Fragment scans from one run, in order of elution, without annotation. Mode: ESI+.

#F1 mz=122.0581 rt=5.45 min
strong (>30%): 62.9285 64.9266 70.0653 77.0384 89.0590
medium (5-30%): 67.0535 71.0852 81.0693 87.0436 91.0540

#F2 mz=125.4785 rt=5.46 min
strong (>30%): 62.9285 64.9267 67.0540 70.0651 77.0388 89.0591
medium (5-30%): 69.0700 71.0851 81.0693 91.0538

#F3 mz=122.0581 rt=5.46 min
strong (>30%): 62.9287 64.9268 89.0592
medium (5-30%): 67.0535 69.0694 70.0649 77.0378 79.0539 81.0688 91.0533

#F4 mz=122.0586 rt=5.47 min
strong (>30%): 62.9287 64.9267 67.0538 70.0649 77.0379 89.0592 91.0535 95.0850
medium (5-30%): 69.0696 81.0693

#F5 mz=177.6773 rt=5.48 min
strong (>30%): 62.9287 64.9268 69.0699 89.0594
medium (5-30%): 67.0538 70.0650 77.0378 79.0536 91.0538 95.0850

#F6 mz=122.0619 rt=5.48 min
strong (>30%): 62.9287 64.9268 67.0535 70.0644 77.0381 89.0596
medium (5-30%): 69.0701 71.0851 81.0690 91.0535

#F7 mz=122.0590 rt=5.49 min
strong (>30%): 62.9287 64.9269 69.0699 77.0384 89.0595 91.0540
medium (5-30%): 67.0536 70.0648 81.0695 87.0434

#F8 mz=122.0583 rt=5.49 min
strong (>30%): 62.9287 64.9264 77.0376 89.0594
medium (5-30%): 67.0536 69.0700 70.0651 81.0696 91.0535 95.0847

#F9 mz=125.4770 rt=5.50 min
strong (>30%): 62.9285 64.9264 89.0597
medium (5-30%): 67.0540 69.0699 70.0648 77.0385 81.0695 87.0434 91.0534

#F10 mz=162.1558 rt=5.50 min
strong (>30%): 62.9286 64.9265 67.0537 77.0381 89.0592
medium (5-30%): 69.0700 70.0647 81.0690 87.0432 91.0539

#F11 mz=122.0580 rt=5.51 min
strong (>30%): 62.9287 64.9264 67.0535 81.0687 89.0593
medium (5-30%): 69.0694 70.0648 77.0381 87.0439 95.0851

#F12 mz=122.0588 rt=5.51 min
strong (>30%): 62.9286 64.9265 67.0535 77.0381 81.0697 89.0593
medium (5-30%): 69.0697 70.0647 71.0851 91.0537

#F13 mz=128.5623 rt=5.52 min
strong (>30%): 62.9285 64.9265 67.0539 77.0385 89.0594
medium (5-30%): 69.0698 70.0648 71.0852 81.0687 91.0537

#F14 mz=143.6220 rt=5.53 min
strong (>30%): 62.9286 64.9269 67.0535 70.0650 77.0383 79.0540 89.0591
medium (5-30%): 69.0696 87.0436 95.0844

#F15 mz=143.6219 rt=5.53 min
strong (>30%): 62.9286 64.9267 67.0535 89.0592
medium (5-30%): 70.0647 71.0857 77.0384 81.0695 91.0537 95.0849

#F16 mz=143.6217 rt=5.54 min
strong (>30%): 62.9286 64.9270 67.0538 69.0696 89.0591
medium (5-30%): 70.0653 71.0850 77.0383 81.0694 91.0537

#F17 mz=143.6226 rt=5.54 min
strong (>30%): 62.9288 64.9269 89.0596
medium (5-30%): 67.0538 71.0852 77.0381 79.0536 81.0697 87.0432 91.0534

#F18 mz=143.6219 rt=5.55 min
strong (>30%): 62.9286 64.9266 67.0538 77.0383 89.0588
medium (5-30%): 69.0696 70.0650 79.0540 87.0434 91.0538

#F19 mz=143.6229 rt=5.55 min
strong (>30%): 62.9286 64.9265 67.0535 69.0694 89.0595
medium (5-30%): 70.0650 71.0853 77.0383 81.0692 95.0844

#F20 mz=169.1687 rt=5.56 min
strong (>30%): 62.9288 64.9265 69.0696 77.0380 81.0696 89.0593
medium (5-30%): 67.0535 70.0644 71.0850 87.0433

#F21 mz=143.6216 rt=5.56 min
strong (>30%): 62.9285 64.9268 67.0535 70.0645 77.0383 89.0592
medium (5-30%): 69.0694 81.0694 87.0435 91.0537

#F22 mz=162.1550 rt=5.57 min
strong (>30%): 62.9286 64.9269 89.0596
medium (5-30%): 67.0539 69.0694 70.0647 71.0855 79.0538 87.0431 91.0539

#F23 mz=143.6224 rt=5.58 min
strong (>30%): 62.9285 64.9266 69.0697 71.0851 89.0593
medium (5-30%): 67.0540 73.0283 77.0377 81.0693 91.0538

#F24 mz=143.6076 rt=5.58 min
strong (>30%): 62.9222 64.9202 67.0470 69.0626 70.0579 71.0783 77.0304 81.0607 89.0502
medium (5-30%): 79.0462

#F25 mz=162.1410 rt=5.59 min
strong (>30%): 62.9225 64.9205 89.0508
medium (5-30%): 67.0472 69.0629 70.0578 71.0780 81.0614 87.0351 91.0452

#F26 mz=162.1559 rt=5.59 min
strong (>30%): 62.9285 64.9270 71.0850 89.0593
medium (5-30%): 67.0541 69.0694 77.0380 79.0540 81.0692 91.0539

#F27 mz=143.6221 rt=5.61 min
strong (>30%): 62.9287 64.9269 69.0693 77.0380 89.0592
medium (5-30%): 67.0536 70.0653 71.0850 81.0690 91.0541

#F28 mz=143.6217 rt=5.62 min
strong (>30%): 62.9285 64.9269 67.0538 70.0647 71.0849 77.0383 81.0693 89.0594 91.0541
medium (5-30%): 95.0856

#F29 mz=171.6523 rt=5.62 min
strong (>30%): 62.9285 64.9266 69.0695 71.0853 77.0381 81.0693 89.0588 91.0538
medium (5-30%): 70.0646 133.0864

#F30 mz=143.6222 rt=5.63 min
strong (>30%): 62.9286 64.9267 70.0646 89.0596
medium (5-30%): 67.0539 69.0695 77.0386 81.0688 87.0434 91.0542

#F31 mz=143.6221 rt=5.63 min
strong (>30%): 62.9286 64.9266 67.0537 71.0851 77.0381 89.0595
medium (5-30%): 69.0695 79.0536 81.0692 91.0540

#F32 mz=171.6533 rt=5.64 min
strong (>30%): 62.9287 64.9266 67.0533 89.0591
medium (5-30%): 69.0695 70.0657 77.0383 81.0696 87.0439 95.0847

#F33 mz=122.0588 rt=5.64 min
strong (>30%): 62.9285 64.9264 67.0536 69.0694 81.0694 89.0593
medium (5-30%): 70.0649 71.0855 77.0377 91.0534

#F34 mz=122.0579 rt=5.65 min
strong (>30%): 62.9286 64.9269 67.0535 69.0691 71.0851 77.0381 89.0590
medium (5-30%): 70.0650 79.0538 91.0543

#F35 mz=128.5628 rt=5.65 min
strong (>30%): 62.9287 64.9269 71.0856 77.0383 81.0691 89.0592
medium (5-30%): 67.0539 69.0696 70.0651 95.0849

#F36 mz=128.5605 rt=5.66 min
strong (>30%): 62.9283 64.9266 67.0538 69.0694 71.0845 77.0384 81.0692 89.0590 91.0540
medium (5-30%): 73.0280

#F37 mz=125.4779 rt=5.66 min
strong (>30%): 62.9287 64.9269 71.0854 77.0383 89.0589
medium (5-30%): 67.0540 69.0694 70.0651 91.0536 95.0847

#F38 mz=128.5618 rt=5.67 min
strong (>30%): 62.9287 64.9268 67.0538 71.0849 77.0380 87.0433 89.0595 91.0534
medium (5-30%): 70.0650 81.0697

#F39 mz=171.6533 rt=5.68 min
strong (>30%): 62.9287 64.9268 69.0696 70.0650 77.0381 89.0590
medium (5-30%): 67.0536 71.0849 91.0540 133.0847

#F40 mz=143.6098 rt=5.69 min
strong (>30%): 62.9287 64.9269 67.0538 77.0386 89.0593
medium (5-30%): 70.0645 71.0848 81.0693 91.0539 133.0857

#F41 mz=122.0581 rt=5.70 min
strong (>30%): 62.9286 64.9267 67.0538 70.0649 71.0852 77.0384 81.0694 89.0594 91.0541
medium (5-30%): 87.0438

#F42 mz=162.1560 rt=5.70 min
strong (>30%): 62.9283 64.9265 67.0537 69.0696 70.0650 77.0382 81.0691 89.0594
medium (5-30%): 91.0532 133.0858

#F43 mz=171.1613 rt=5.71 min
strong (>30%): 62.9288 64.9269 67.0537 69.0695 70.0649 71.0852 77.0385 81.0695 89.0594 91.0540

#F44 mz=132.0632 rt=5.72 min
strong (>30%): 62.9286 64.9269 67.0537 71.0856 77.0382 81.0690 89.0593 91.0540
medium (5-30%): 60.0806 69.0695

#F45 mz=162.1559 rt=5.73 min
strong (>30%): 62.9287 64.9268 67.0538 71.0853 89.0593 91.0542
medium (5-30%): 69.0698 70.0650 77.0380 81.0688

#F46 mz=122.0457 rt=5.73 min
strong (>30%): 62.9224 64.9201 67.0469 69.0629 70.0582 71.0781 89.0505 91.0447
medium (5-30%): 77.0302 95.0753

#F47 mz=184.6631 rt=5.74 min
strong (>30%): 62.9286 64.9270 67.0536 71.0852 77.0383 89.0596 91.0540
medium (5-30%): 69.0694 81.0696 133.0851

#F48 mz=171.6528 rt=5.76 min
strong (>30%): 62.9287 64.9270 67.0538 69.0696 71.0851 77.0379 81.0700 89.0589 91.0535 95.0849

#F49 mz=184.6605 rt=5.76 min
strong (>30%): 62.9286 64.9267 67.0535 69.0696 71.0852 77.0385 81.0694 89.0593 91.0535 133.0850

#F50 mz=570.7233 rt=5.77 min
strong (>30%): 62.9284 64.9267 67.0537 69.0697 71.0850 89.0596 91.0539 133.0852
medium (5-30%): 77.0382 81.0693

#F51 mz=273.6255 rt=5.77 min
strong (>30%): 62.9286 71.0851 81.0694 89.0591 91.0539 95.0848
medium (5-30%): 64.9265 67.0536 77.0382 133.0848

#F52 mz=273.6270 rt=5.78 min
strong (>30%): 62.9286 67.0539 71.0852 89.0593 133.0850
medium (5-30%): 64.9267 69.0696 70.0652 81.0695 91.0535

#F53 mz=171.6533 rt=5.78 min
strong (>30%): 62.9286 71.0852 89.0595
medium (5-30%): 64.9270 69.0698 73.0279 77.0381 91.0543 95.0850 133.0857

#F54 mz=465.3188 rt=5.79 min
strong (>30%): 62.9286 71.0854 89.0592
medium (5-30%): 64.9268 67.0538 69.0698 77.0382 81.0695 91.0533 133.0850

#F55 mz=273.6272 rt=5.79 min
strong (>30%): 62.9288 89.0593
medium (5-30%): 64.9270 67.0535 69.0693 71.0851 77.0382 87.0430 91.0538 133.0857

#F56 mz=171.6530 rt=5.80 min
strong (>30%): 62.9287 89.0594
medium (5-30%): 64.9267 67.0538 69.0694 71.0854 81.0693 87.0440 91.0539 133.0854

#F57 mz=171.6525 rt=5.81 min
strong (>30%): 62.9285 89.0592
medium (5-30%): 64.9269 67.0538 71.0848 81.0691 87.0439 91.0539 95.0849 133.0851

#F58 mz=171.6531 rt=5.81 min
strong (>30%): 62.9287 89.0593
medium (5-30%): 64.9265 67.0538 70.0647 71.0852 87.0433 91.0534 95.0851 133.0851

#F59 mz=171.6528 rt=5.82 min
strong (>30%): 62.9286 89.0594
medium (5-30%): 64.9268 67.0535 69.0696 71.0849 77.0380 87.0436 91.0537 133.0853

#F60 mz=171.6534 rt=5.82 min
strong (>30%): 62.9286 89.0593
medium (5-30%): 64.9268 67.0538 69.0697 71.0854 81.0702 87.0440 91.0539 133.0856

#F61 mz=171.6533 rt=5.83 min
strong (>30%): 62.9286 89.0595
medium (5-30%): 64.9267 67.0537 69.0694 71.0851 77.0380 81.0692 87.0438 133.0857

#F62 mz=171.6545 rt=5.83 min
strong (>30%): 62.9285 89.0591
medium (5-30%): 64.9269 67.0536 69.0690 71.0851 77.0378 81.0689 87.0435 133.0857

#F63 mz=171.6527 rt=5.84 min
strong (>30%): 62.9287 89.0594
medium (5-30%): 64.9268 67.0536 69.0696 71.0848 77.0384 81.0696 87.0436 133.0858

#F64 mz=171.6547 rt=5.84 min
strong (>30%): 89.0593
medium (5-30%): 60.0805 62.9286 67.0540 69.0698 71.0853 79.0542 81.0694 87.0437 133.0850

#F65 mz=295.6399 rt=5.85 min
strong (>30%): 89.0593
medium (5-30%): 60.0806 62.9286 67.0536 69.0696 71.0851 77.0377 87.0437 91.0535 133.0850

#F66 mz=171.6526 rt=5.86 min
strong (>30%): 89.0593
medium (5-30%): 60.0806 62.9288 64.9268 67.0539 69.0694 71.0854 77.0382 87.0438 133.0851

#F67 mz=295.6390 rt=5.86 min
strong (>30%): 62.9287 89.0593
medium (5-30%): 60.0804 64.9267 67.0536 70.0650 71.0852 87.0439 95.0848 133.0852

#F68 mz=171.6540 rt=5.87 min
strong (>30%): 89.0594
medium (5-30%): 60.0806 62.9284 64.9268 67.0542 69.0696 71.0851 77.0379 87.0437 133.0857

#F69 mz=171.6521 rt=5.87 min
strong (>30%): 89.0594
medium (5-30%): 60.0806 62.9284 64.9271 67.0537 69.0699 71.0851 77.0379 87.0435 133.0852

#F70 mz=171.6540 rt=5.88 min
strong (>30%): 89.0594
medium (5-30%): 60.0804 62.9287 64.9263 69.0694 71.0849 81.0695 87.0438 91.0544 133.0849

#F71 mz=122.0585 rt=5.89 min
strong (>30%): 89.0595
medium (5-30%): 60.0806 62.9286 64.9267 67.0538 69.0695 71.0853 77.0383 81.0699 91.0541

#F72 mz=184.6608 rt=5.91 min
strong (>30%): 62.9284 89.0595
medium (5-30%): 64.9266 67.0539 69.0696 70.0653 71.0853 81.0696 95.0846 133.0853

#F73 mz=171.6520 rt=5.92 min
strong (>30%): 62.9288 89.0595
medium (5-30%): 64.9270 67.0540 69.0695 70.0653 71.0852 73.0280 81.0699 133.0858

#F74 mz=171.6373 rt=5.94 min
strong (>30%): 62.9226 69.0631 71.0783 89.0509
medium (5-30%): 64.9207 67.0477 81.0616 91.0452 95.0759 133.0726

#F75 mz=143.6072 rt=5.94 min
strong (>30%): 62.9227 89.0505
medium (5-30%): 64.9204 67.0470 69.0626 71.0783 77.0305 81.0615 95.0755 133.0728

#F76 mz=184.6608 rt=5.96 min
strong (>30%): 62.9285 71.0850 89.0591 133.0853
medium (5-30%): 67.0537 69.0697 81.0691 85.1006 91.0537 95.0851

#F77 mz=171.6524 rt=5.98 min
strong (>30%): 62.9285 71.0853 89.0593
medium (5-30%): 64.9267 67.0540 69.0697 70.0652 81.0690 87.0433 133.0850

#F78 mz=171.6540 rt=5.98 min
strong (>30%): 62.9286 71.0852 89.0593
medium (5-30%): 64.9265 67.0538 69.0697 77.0379 81.0694 95.0850 133.0851

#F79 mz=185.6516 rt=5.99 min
strong (>30%): 62.9226 71.0783 89.0509
medium (5-30%): 60.0750 64.9210 67.0475 69.0625 81.0621 87.0353 95.0757

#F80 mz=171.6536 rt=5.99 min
strong (>30%): 62.9286 71.0851 89.0593
medium (5-30%): 64.9267 67.0540 69.0696 77.0378 81.0693 95.0855 133.0855

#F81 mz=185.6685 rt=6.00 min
strong (>30%): 62.9286 71.0853 89.0593
medium (5-30%): 64.9266 67.0536 69.0696 77.0382 81.0698 95.0851 133.0855

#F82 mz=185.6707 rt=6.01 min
strong (>30%): 62.9287 69.0694 71.0854 89.0594
medium (5-30%): 64.9264 67.0539 70.0649 73.0279 81.0697 95.0850

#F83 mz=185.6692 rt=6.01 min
strong (>30%): 62.9287 71.0854 89.0593
medium (5-30%): 64.9265 67.0539 69.0690 77.0380 81.0695 85.1009 87.0435

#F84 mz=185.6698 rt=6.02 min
strong (>30%): 62.9286 71.0852 89.0594
medium (5-30%): 64.9266 67.0534 69.0693 73.0277 77.0382 81.0693 91.0537

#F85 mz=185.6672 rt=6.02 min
strong (>30%): 62.9286 71.0855 89.0592
medium (5-30%): 64.9266 67.0536 69.0694 70.0649 91.0545 95.0850 133.0852

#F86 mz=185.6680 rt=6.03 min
strong (>30%): 62.9285 71.0854 89.0594
medium (5-30%): 67.0537 69.0698 70.0648 77.0381 81.0692 87.0438 95.0848

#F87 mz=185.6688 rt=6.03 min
strong (>30%): 62.9286 71.0851 89.0594
medium (5-30%): 64.9266 67.0539 69.0698 77.0384 81.0694 95.0850 133.0855

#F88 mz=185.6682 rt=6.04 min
strong (>30%): 62.9285 71.0855 89.0593
medium (5-30%): 64.9266 69.0692 73.0645 81.0696 85.1003 91.0538 133.0855

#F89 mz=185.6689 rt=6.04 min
strong (>30%): 62.9287 71.0850 89.0593
medium (5-30%): 64.9265 67.0537 69.0694 73.0644 81.0687 95.0852 133.0848

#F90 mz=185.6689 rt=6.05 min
strong (>30%): 62.9285 71.0852 89.0593
medium (5-30%): 67.0536 69.0699 70.0654 81.0692 85.1006 91.0539 95.0849

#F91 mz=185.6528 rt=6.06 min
strong (>30%): 62.9228 71.0791 89.0512
medium (5-30%): 64.9209 67.0478 69.0632 73.0576 77.0312 81.0620 95.0763

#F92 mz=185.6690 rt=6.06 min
strong (>30%): 62.9287 69.0695 71.0850 89.0593
medium (5-30%): 64.9268 67.0538 73.0645 77.0379 81.0692 133.0858

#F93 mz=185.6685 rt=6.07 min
strong (>30%): 62.9287 71.0854 89.0594
medium (5-30%): 64.9269 67.0536 69.0695 73.0643 81.0693 95.0846 133.0868

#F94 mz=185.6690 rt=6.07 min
strong (>30%): 62.9287 71.0852 89.0594
medium (5-30%): 64.9271 67.0538 69.0695 73.0643 81.0695 95.0846 133.0854

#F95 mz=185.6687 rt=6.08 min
strong (>30%): 62.9285 71.0851 89.0594
medium (5-30%): 64.9268 67.0538 69.0694 73.0641 81.0696 91.0535 133.0859

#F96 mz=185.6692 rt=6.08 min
strong (>30%): 62.9284 71.0852 89.0594
medium (5-30%): 64.9266 67.0538 69.0693 77.0383 81.0692 95.0846 133.0855

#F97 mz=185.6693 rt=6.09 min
strong (>30%): 62.9287 67.0541 71.0851 81.0694 89.0593
medium (5-30%): 64.9268 69.0699 91.0536 95.0850 133.0853

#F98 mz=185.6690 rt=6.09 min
strong (>30%): 62.9285 67.0541 69.0698 71.0854 81.0691 89.0593
medium (5-30%): 64.9271 70.0651 95.0854 133.0854

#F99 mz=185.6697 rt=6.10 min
strong (>30%): 62.9287 67.0539 71.0854 89.0594
medium (5-30%): 64.9269 69.0697 73.0281 81.0697 91.0537 133.0856

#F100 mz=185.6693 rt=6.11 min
strong (>30%): 62.9286 67.0536 69.0690 71.0851 89.0594
medium (5-30%): 64.9269 70.0652 77.0382 79.0539 133.0857

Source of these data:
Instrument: 6540 Q-TOF LC/MS
Preparation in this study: Purified toxin standards analysed by reverse-phase LC-MS/MS on an Agilent 6540 Q-TOF.
Sample: material: azaspiracid AZA-5; run type: standard
Study: MetaboLights MTBLS599 - GNPS Marine toxins spectral database for dereplication purpose
MassIVE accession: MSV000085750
